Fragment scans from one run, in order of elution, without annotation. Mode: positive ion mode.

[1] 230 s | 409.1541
MAJOR | 138.086; 147.083; 173.132; 180.104; 187.154; 355.267
DOMINANT | 136.072; 147.116; 289.105; 340.230

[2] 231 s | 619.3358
MINOR | 316.172; 327.168; 393.972; 455.988; 475.996; 558.019
MAJOR | 202.084; 477.991
DOMINANT | 315.168; 540.008

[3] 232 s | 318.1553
TRACE | 121.086; 123.039; 225.061; 240.057; 243.077
MINOR | 181.106; 206.048
MAJOR | 224.060; 242.071
DOMINANT | 180.101

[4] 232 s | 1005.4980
TRACE | 316.172; 621.347
MINOR | 155.072; 180.100; 202.086; 620.352; 635.307
MAJOR | 315.170; 327.166
DOMINANT | 619.347

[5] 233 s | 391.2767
MINOR | 145.099; 147.116; 159.116; 161.132; 213.163; 309.258; 355.264
MAJOR | 201.164; 327.269
DOMINANT | 215.180

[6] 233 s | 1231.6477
TRACE | 155.069; 349.144; 367.156; 633.297
MINOR | 456.218; 511.233; 637.321
MAJOR | 510.228; 636.317
DOMINANT | 635.314

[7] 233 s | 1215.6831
TRACE | 155.069; 199.096; 202.083; 316.170; 621.333; 621.360
MINOR | 327.170
MAJOR | 315.168; 620.352
DOMINANT | 619.348

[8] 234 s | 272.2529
TRACE | 171.041
MINOR | 100.072; 135.043; 143.043; 161.131; 183.071; 183.100; 254.250; 256.262
DOMINANT | 104.069

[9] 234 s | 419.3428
MINOR | 121.100; 135.117; 159.116; 161.133; 173.129; 187.148; 255.207; 281.095; 383.328
DOMINANT | 263.082

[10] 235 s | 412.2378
TRACE | 147.114; 161.128; 183.117
MINOR | 109.099; 159.114; 240.230; 272.228
MAJOR | 98.985
DOMINANT | 155.010; 271.226

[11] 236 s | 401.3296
MAJOR | 107.088; 145.103; 177.126; 199.147; 399.342
DOMINANT | 115.960; 133.100; 133.969; 159.118; 161.131

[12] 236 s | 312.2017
TRACE | 110.070; 123.077; 209.138; 212.122; 296.114
MINOR | 109.100; 188.128; 250.108; 295.113
DOMINANT | 187.123

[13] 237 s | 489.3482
MINOR | 147.116; 175.146; 177.164; 187.147; 425.343
MAJOR | 189.163; 201.164; 219.176; 407.332
DOMINANT | 205.159

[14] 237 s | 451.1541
MINOR | 290.040
MAJOR | 86.059; 176.033; 208.061; 260.047; 270.031; 316.073; 419.139
DOMINANT | 288.043; 334.084

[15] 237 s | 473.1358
MINOR | 175.149; 203.182; 407.330
MAJOR | 145.102; 177.164; 187.150; 189.162; 219.177
DOMINANT | 201.162; 205.159

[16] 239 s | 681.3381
TRACE | 244.090; 378.049; 380.159; 563.266; 679.368; 679.467
MINOR | 243.087; 377.145; 379.153
DOMINANT | 378.153

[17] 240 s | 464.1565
MINOR | 201.082; 254.107; 257.129; 271.144
MAJOR | 256.125; 282.140; 296.156; 297.163; 386.190
DOMINANT | 270.140

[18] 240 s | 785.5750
TRACE | 309.261
MINOR | 327.268; 339.270; 358.285; 374.277; 391.284
MAJOR | 355.262; 356.295; 373.272
DOMINANT | 357.281

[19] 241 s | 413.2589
MINOR | 107.086; 109.100; 133.099; 147.118; 255.214; 273.226; 357.281; 411.261
MAJOR | 161.132
DOMINANT | 271.227

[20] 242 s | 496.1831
MINOR | 119.085; 189.081; 203.104; 271.154; 418.212
MAJOR | 165.090; 270.141; 272.155; 300.155
DOMINANT | 258.141

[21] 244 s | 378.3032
TRACE | 95.056; 133.065; 307.301; 317.299; 335.324
MINOR | 306.297; 333.300; 334.323
MAJOR | 332.308
DOMINANT | 305.296

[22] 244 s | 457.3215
MAJOR | 112.074; 119.082; 149.132; 173.127; 175.146; 189.129
DOMINANT | 149.097; 165.089; 201.166; 455.311

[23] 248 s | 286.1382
TRACE | 151.099; 159.043; 172.047; 173.059
MINOR | 115.053; 135.043; 143.048; 171.044; 202.058
DOMINANT | 201.054

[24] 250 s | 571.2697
TRACE | 112.075; 135.039; 136.109; 173.062; 202.057
MINOR | 287.145
MAJOR | 201.055
DOMINANT | 286.144

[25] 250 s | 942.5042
MINOR | 171.111; 260.163; 614.300; 700.339
MAJOR | 290.082; 472.222; 501.217; 613.306
DOMINANT | 387.133; 500.217

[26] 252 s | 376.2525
MAJOR | 133.101; 135.117; 147.116; 161.131; 215.179; 293.186; 357.280
DOMINANT | 209.130; 292.203; 302.186

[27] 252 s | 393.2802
TRACE | 121.102; 149.026; 173.133; 293.191
MINOR | 209.128; 275.176; 292.204; 302.186; 377.261
DOMINANT | 376.261

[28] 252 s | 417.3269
MAJOR | 109.101; 133.102; 135.116; 147.116; 173.134; 201.163; 215.180; 415.277
DOMINANT | 161.133; 357.280

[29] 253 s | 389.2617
MINOR | 107.083; 133.099; 145.100; 147.117; 159.116; 161.131; 175.114; 326.257
DOMINANT | 215.178; 325.252

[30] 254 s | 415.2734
MAJOR | 135.116; 147.116; 149.131; 159.117; 161.131; 175.150; 215.180; 255.210; 415.278
DOMINANT | 357.280

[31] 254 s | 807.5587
TRACE | 120.078; 286.145; 371.196; 373.241; 417.285
MINOR | 411.250; 412.254; 413.268; 416.286
DOMINANT | 415.283

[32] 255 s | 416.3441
MINOR | 109.099; 121.100; 173.132; 215.184; 398.344
MAJOR | 147.116; 161.132; 273.220; 414.270
DOMINANT | 255.211

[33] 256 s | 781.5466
TRACE | 338.258; 392.287
MINOR | 310.262; 337.253; 356.267; 374.277
MAJOR | 309.258; 391.285
DOMINANT | 355.263; 373.274

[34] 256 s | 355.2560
MINOR | 107.083; 146.103; 147.117; 159.117; 310.262
MAJOR | 149.131; 199.149; 213.164
DOMINANT | 145.100; 309.258

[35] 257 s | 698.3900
TRACE | 287.204; 288.198; 307.178; 307.224; 309.203; 312.154
MINOR | 309.130; 414.267
MAJOR | 308.128
DOMINANT | 413.266

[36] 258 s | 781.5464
TRACE | 338.257; 392.288
MINOR | 310.261; 337.253; 356.267; 374.277; 391.285
DOMINANT | 309.258; 355.264; 373.274

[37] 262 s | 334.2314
TRACE | 87.098; 124.045; 137.060; 140.107; 142.122; 149.061
MINOR | 112.074; 224.202
MAJOR | 86.096
DOMINANT | 123.043

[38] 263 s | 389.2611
MINOR | 161.132; 211.148; 215.179; 307.242; 353.247
MAJOR | 145.100; 199.148; 213.163
DOMINANT | 147.116; 325.253

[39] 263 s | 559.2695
MAJOR | 112.075; 192.102; 201.056; 273.220; 298.142; 326.136; 361.108; 446.196; 500.374
DOMINANT | 474.191

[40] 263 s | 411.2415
MINOR | 157.098
MAJOR | 135.083; 145.102; 161.131; 197.129; 225.163; 318.281; 350.304; 395.297
DOMINANT | 167.094

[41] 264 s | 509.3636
MINOR | 145.101; 199.148; 201.163; 337.254; 355.263; 491.362
MAJOR | 165.089; 309.258; 509.370
DOMINANT | 137.107

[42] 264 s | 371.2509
MINOR | 119.084; 159.116; 211.148; 213.163; 268.264
MAJOR | 145.100; 197.132; 199.146; 325.252
DOMINANT | 147.116

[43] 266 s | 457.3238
MINOR | 163.150; 166.094; 189.166; 191.181; 203.178; 455.316
MAJOR | 201.162; 285.239
DOMINANT | 165.091; 457.329

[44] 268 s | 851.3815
TRACE | 286.247; 408.250; 426.261; 439.203
MINOR | 285.242; 438.197
DOMINANT | 437.194

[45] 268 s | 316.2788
TRACE | 133.102; 187.112; 189.090; 203.107; 229.124; 247.129
MINOR | 221.120; 235.132; 257.267
DOMINANT | 256.263

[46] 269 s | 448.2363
TRACE | 159.117; 176.991; 255.210; 286.245
MINOR | 195.004; 325.230; 387.189; 406.206
MAJOR | 285.242
DOMINANT | 405.202

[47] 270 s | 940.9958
TRACE | 209.087; 242.191; 316.151; 471.229
MINOR | 129.101; 155.068; 188.113; 503.371; 504.382
DOMINANT | 187.108

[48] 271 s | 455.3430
MINOR | 133.102; 135.117; 145.098; 149.131; 187.149; 189.163; 286.248
MAJOR | 191.180; 201.164
DOMINANT | 285.244

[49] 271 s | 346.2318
TRACE | 107.046; 124.047; 133.062; 151.074; 157.065; 175.076
MINOR | 149.060; 163.076
MAJOR | 346.237
DOMINANT | 123.043

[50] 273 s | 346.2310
TRACE | 107.049; 124.045; 131.049; 137.061; 145.066; 177.091; 227.141
MINOR | 149.059; 163.071
DOMINANT | 123.043

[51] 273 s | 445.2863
MINOR | 165.127; 173.096; 181.123; 245.153; 301.179; 311.201; 331.227
MAJOR | 227.143; 409.273
DOMINANT | 427.284

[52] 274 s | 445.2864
MINOR | 173.095; 181.122; 265.159; 283.170; 301.179; 428.288
MAJOR | 227.144; 331.227; 409.273
DOMINANT | 427.284

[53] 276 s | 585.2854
MINOR | 164.105; 287.151; 301.160
MAJOR | 112.075; 145.061; 169.066
DOMINANT | 201.054; 215.071; 286.145; 300.160

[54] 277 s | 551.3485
TRACE | 124.073; 137.113; 260.184; 301.189; 426.273; 427.281
MINOR | 181.104
MAJOR | 136.111; 259.181
DOMINANT | 180.101

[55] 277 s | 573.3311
TRACE | 448.258; 551.296
MINOR | 146.056; 148.071; 238.257; 281.163; 316.173
MAJOR | 327.167
DOMINANT | 202.083; 315.167

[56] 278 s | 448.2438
MINOR | 116.069; 145.100; 159.116; 189.163; 342.227
MAJOR | 287.201; 388.229; 402.245; 413.305
DOMINANT | 132.010

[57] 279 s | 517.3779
TRACE | 135.117; 165.085; 207.104; 485.368; 499.335
MINOR | 184.074; 264.271
MAJOR | 488.385; 515.367
DOMINANT | 487.378

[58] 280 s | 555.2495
MINOR | 386.350
MAJOR | 136.114; 165.092; 174.102; 181.106; 217.110; 323.309; 496.249
DOMINANT | 180.102; 511.233

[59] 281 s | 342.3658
TRACE | 157.063; 185.206; 186.100; 191.072; 200.202; 202.093
MINOR | 203.224
MAJOR | 184.206; 202.214
DOMINANT | 186.221

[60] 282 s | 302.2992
MINOR | 145.102; 165.086; 246.237
MAJOR | 92.057; 95.085; 106.083; 240.268; 285.293
DOMINANT | 258.282; 284.293

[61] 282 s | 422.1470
TRACE | 201.082; 242.109; 256.122; 257.131; 285.158; 342.162; 344.176
MINOR | 271.144; 284.156
DOMINANT | 270.140

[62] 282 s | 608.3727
TRACE | 157.096; 182.093; 301.158
MINOR | 171.124; 199.119; 287.155; 336.133
MAJOR | 273.145; 335.126
DOMINANT | 286.153

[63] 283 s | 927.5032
MINOR | 171.114; 274.091; 343.152; 456.220; 584.299
MAJOR | 485.227; 583.291
DOMINANT | 187.107; 371.138; 484.226

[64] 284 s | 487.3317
MAJOR | 119.087; 121.096; 135.112; 147.116; 155.014; 189.162; 201.161; 225.160; 337.269
DOMINANT | 485.322

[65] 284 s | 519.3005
TRACE | 184.000; 282.277
MINOR | 174.019; 184.075; 202.018; 252.267; 265.274; 516.396
DOMINANT | 264.268; 517.354

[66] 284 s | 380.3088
MAJOR | 109.098; 136.076; 169.107; 180.103; 337.202; 337.253; 339.230; 349.301
DOMINANT | 167.093; 318.277

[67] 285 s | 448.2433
MINOR | 116.070; 117.069; 131.085; 145.101; 146.025; 192.032; 342.224; 388.232; 402.246
DOMINANT | 132.010

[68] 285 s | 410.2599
TRACE | 105.066; 147.118; 155.007; 161.130; 200.151; 215.100; 336.233
MINOR | 239.255; 256.266
DOMINANT | 238.254

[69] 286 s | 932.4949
TRACE | 311.260; 452.282; 500.286; 501.365; 607.275
MINOR | 129.101; 188.111; 209.090; 298.136
DOMINANT | 187.107

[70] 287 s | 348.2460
TRACE | 124.048; 131.047; 175.075; 255.208; 273.221; 275.165
MINOR | 149.058; 161.132; 163.075
DOMINANT | 123.043

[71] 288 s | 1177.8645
TRACE | 339.268; 359.286; 376.293; 767.583; 786.598
MINOR | 358.283; 375.290; 785.595
DOMINANT | 357.279

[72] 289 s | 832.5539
TRACE | 155.010; 216.063; 268.263; 379.224; 423.269
MINOR | 300.261; 422.267; 441.280
MAJOR | 440.278
DOMINANT | 299.258

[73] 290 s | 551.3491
TRACE | 126.091; 181.104; 260.185; 301.189; 426.276
MINOR | 136.111; 259.181
DOMINANT | 180.101

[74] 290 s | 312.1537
TRACE | 103.054; 138.089
MINOR | 131.048; 142.072; 170.068; 197.060; 199.075
MAJOR | 227.070
DOMINANT | 141.069; 169.064

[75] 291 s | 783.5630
TRACE | 215.178; 221.153; 339.268; 356.266; 374.278
MINOR | 337.253; 358.283; 373.274
MAJOR | 355.264
DOMINANT | 357.279

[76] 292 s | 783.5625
TRACE | 221.154; 338.257; 339.269
MINOR | 356.266; 358.283; 374.278
MAJOR | 337.253; 373.273
DOMINANT | 355.264; 357.278

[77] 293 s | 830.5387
TRACE | 155.010; 216.064; 268.265; 379.225; 423.269
MINOR | 300.261; 422.266; 441.281
MAJOR | 440.277
DOMINANT | 299.258

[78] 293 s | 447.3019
MAJOR | 133.101; 145.100; 159.118; 173.133; 185.132; 187.147; 297.224; 429.300
DOMINANT | 315.232; 411.291

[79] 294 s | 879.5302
TRACE | 216.065; 268.258; 379.224; 487.345; 488.340
MINOR | 300.263; 422.270; 441.281
MAJOR | 440.277
DOMINANT | 299.258

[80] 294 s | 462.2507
MINOR | 149.096; 165.089; 195.008; 300.262; 339.245; 401.208; 445.341
MAJOR | 299.258; 420.220
DOMINANT | 419.219

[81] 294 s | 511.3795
TRACE | 138.108; 162.112; 229.159
MINOR | 321.256; 339.268; 457.359; 476.371; 493.379
MAJOR | 475.368
DOMINANT | 137.106

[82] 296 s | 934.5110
MINOR | 203.139; 343.146; 372.142; 485.230; 737.372
MAJOR | 456.228; 597.309
DOMINANT | 187.108; 371.138; 484.221

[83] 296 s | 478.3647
TRACE | 105.110; 151.074; 166.094; 213.164; 231.213
MINOR | 149.094; 205.125
MAJOR | 132.102; 165.091
DOMINANT | 104.106

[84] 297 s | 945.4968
MINOR | 203.138; 343.146; 456.231; 485.224; 598.309
MAJOR | 274.087; 597.305
DOMINANT | 201.123; 371.139; 484.226

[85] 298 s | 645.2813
TRACE | 223.093; 233.148; 333.165; 335.215; 337.080; 353.304
MINOR | 162.110; 335.146; 337.241
DOMINANT | 334.141

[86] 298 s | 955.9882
TRACE | 299.253; 372.139
MINOR | 274.085; 335.145; 371.141; 456.226; 484.238; 952.990; 953.494
DOMINANT | 334.141

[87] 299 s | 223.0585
MINOR | 95.086; 162.972; 169.033; 170.031; 192.999; 210.014
DOMINANT | 190.999; 207.031; 209.010

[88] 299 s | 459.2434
MINOR | 165.090; 190.962; 228.977; 401.207; 417.171
MAJOR | 177.164; 308.947; 435.182
DOMINANT | 299.259; 419.218

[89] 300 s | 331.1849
MINOR | 173.059; 191.106; 197.097; 203.107; 216.110; 225.127; 267.175
MAJOR | 243.137; 285.185
DOMINANT | 215.105

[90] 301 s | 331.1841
MINOR | 173.059; 191.106; 197.096; 216.111; 229.122; 243.138
MAJOR | 225.127; 267.174; 285.185
DOMINANT | 215.107

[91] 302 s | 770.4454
TRACE | 422.267
MINOR | 285.185; 300.260; 331.190; 353.174; 439.243; 440.279; 441.266; 441.325
DOMINANT | 299.258

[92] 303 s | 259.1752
MINOR | 122.095; 134.095; 187.122; 188.106; 200.093; 216.127; 243.155
MAJOR | 229.133; 230.140
DOMINANT | 215.118

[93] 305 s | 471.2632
TRACE | 95.084; 165.088; 173.017; 187.145; 201.160; 247.056
MINOR | 98.983; 155.008; 300.264
DOMINANT | 299.258

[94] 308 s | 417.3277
MINOR | 109.097; 133.101; 161.132; 215.179
MAJOR | 145.059; 147.115; 256.218; 257.228; 353.317
DOMINANT | 255.212

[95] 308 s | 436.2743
TRACE | 95.083; 98.983; 109.101; 110.094; 362.246
MINOR | 155.010; 265.271; 283.280
MAJOR | 282.280
DOMINANT | 264.268

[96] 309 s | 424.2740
TRACE | 126.054; 130.085; 149.097; 155.010; 165.091; 350.245
MINOR | 253.273; 270.279; 322.312
DOMINANT | 252.268

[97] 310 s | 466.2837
MINOR | 149.134; 152.081; 177.093; 187.149; 191.106; 205.118; 219.139; 326.274
DOMINANT | 151.076; 325.275

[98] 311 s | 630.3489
TRACE | 127.047; 145.074; 163.079; 237.162
MINOR | 98.982; 155.069; 173.019; 229.050
DOMINANT | 155.010; 162.075

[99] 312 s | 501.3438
MINOR | 107.085; 120.963; 157.099; 187.035; 374.194; 485.362
MAJOR | 337.268; 338.277; 457.241
DOMINANT | 499.340

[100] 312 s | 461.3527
TRACE | 137.094; 145.106; 173.129; 187.146; 191.183; 425.342; 459.349
MINOR | 149.097; 166.091
DOMINANT | 165.091

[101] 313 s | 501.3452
MINOR | 95.081; 147.119; 171.114; 335.254; 375.191; 483.345
MAJOR | 313.276; 361.273
DOMINANT | 337.271; 499.343

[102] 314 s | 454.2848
TRACE | 121.100; 135.118; 189.160; 191.177; 219.177; 229.197
MINOR | 201.161
MAJOR | 98.983; 313.276
DOMINANT | 155.009

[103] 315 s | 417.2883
TRACE | 121.102
MINOR | 116.034; 135.116; 163.069; 219.212; 238.226; 266.247
MAJOR | 106.048; 237.221
DOMINANT | 145.060

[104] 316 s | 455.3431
MINOR | 135.115; 175.148; 187.147; 189.165; 191.177; 201.164; 205.157; 219.174
MAJOR | 98.982
DOMINANT | 155.010

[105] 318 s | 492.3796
TRACE | 105.108; 111.116; 137.093; 161.131; 179.069; 205.124; 437.203
MINOR | 132.101; 165.090
DOMINANT | 104.105

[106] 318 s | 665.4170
MINOR | 167.119; 185.128; 205.064; 210.122; 622.020
MAJOR | 272.162; 393.181
DOMINANT | 129.101; 171.113; 223.074

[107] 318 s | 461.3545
TRACE | 107.084; 175.113; 215.173; 459.351
MINOR | 123.110; 149.098; 151.076; 191.104; 205.122
DOMINANT | 165.091

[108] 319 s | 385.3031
TRACE | 135.119; 147.115; 163.147; 185.138; 251.181; 267.213; 349.283
MINOR | 241.272; 383.329
DOMINANT | 240.268

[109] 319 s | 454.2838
TRACE | 95.085; 135.079; 175.110; 239.237; 282.276
MINOR | 98.983; 257.247; 314.278
MAJOR | 155.010
DOMINANT | 313.273

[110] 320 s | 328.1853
TRACE | 132.048; 135.040; 169.069; 172.952; 188.080
MINOR | 104.058; 152.105; 161.058
MAJOR | 103.053
DOMINANT | 131.048

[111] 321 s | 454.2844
TRACE | 95.083; 98.983; 109.100; 155.009; 239.235; 258.250; 282.280
MINOR | 257.247; 314.277
DOMINANT | 313.273

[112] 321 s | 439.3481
MAJOR | 95.084; 107.085; 109.098; 123.115; 133.098; 161.129; 421.350
DOMINANT | 147.116; 203.178; 217.194

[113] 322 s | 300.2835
TRACE | 100.075; 109.100; 145.098; 213.950; 240.268; 264.264
MINOR | 254.285; 283.283; 284.296
DOMINANT | 282.279

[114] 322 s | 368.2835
TRACE | 115.955; 135.116; 145.094; 184.948; 254.251; 339.218; 340.292
MINOR | 227.260; 322.288
DOMINANT | 226.252

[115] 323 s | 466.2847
TRACE | 121.099; 135.115; 191.108; 275.154; 295.282; 327.281
MINOR | 151.075; 294.281; 326.277
DOMINANT | 325.273

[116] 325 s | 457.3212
MINOR | 145.100; 185.132; 233.154
MAJOR | 98.984; 149.095; 161.132; 165.094; 314.281
DOMINANT | 155.010; 313.271

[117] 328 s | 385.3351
TRACE | 95.085; 128.061; 129.099; 161.135; 213.170; 228.978
MINOR | 147.112; 322.314
DOMINANT | 84.079; 130.084

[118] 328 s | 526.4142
MINOR | 114.090; 256.260; 323.314; 367.336; 368.314; 386.345
DOMINANT | 130.085; 322.310; 385.344; 526.422

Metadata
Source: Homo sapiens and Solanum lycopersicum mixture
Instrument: maXis
Serum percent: 0
Material: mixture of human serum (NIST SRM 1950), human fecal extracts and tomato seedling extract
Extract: 70/30 methanol/water, SPE Oasis HLB
Data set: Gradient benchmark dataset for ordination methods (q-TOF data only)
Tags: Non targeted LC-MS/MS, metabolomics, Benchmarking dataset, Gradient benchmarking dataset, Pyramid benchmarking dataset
